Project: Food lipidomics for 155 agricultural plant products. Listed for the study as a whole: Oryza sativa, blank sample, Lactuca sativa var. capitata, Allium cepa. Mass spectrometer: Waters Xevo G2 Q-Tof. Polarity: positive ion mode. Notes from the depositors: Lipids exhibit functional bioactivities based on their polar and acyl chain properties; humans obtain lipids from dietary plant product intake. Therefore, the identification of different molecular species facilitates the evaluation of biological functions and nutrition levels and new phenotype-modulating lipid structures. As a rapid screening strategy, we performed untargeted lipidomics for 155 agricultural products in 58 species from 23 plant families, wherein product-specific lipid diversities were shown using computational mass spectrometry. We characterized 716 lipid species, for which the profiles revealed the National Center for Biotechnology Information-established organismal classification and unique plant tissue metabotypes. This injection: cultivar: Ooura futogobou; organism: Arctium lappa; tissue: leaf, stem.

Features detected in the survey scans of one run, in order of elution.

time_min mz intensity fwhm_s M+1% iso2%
14.21 139.0476 3.0e2 1 - -
14.22 190.9586 7.1e2 3 - -
14.23 146.9848 7.7e2 3 - -
14.23 170.1312 4.6e2 3 - -
14.24 188.9618 5.9e2 3 - -
14.24 190.9635 4.1e2 2 - -
14.25 171.1467 4.2e2 3 - -
14.25 103.9561 3.0e2 3 - -
14.26 147.9310 8.5e2 7 - -
14.28 188.9483 7.8e2 2 - -
14.28 139.0467 3.3e2 2 - -
14.28 153.1298 3.2e2 2 - -
14.30 147.9345 6.8e2 4 - -
14.32 197.0008 4.5e2 1 - -
14.33 171.1470 3.5e2 3 - -
14.34 149.0243 3.4e2 2 - -
14.38 163.1357 3.3e2 2 - -
14.39 318.1348 3.1e2 1 - -
14.41 118.0830 3.8e2 2 - -
14.41 188.9474 3.7e2 2 - -
14.42 170.1286 4.3e2 3 - -
14.44 147.9355 4.6e2 2 - -
14.44 190.9553 4.6e2 3 - -
14.45 129.1029 3.0e2 1 - -
14.47 170.1241 6.8e2 1 - -
14.48 197.0037 3.6e2 4 - -
14.49 170.1293 4.3e2 1 - -
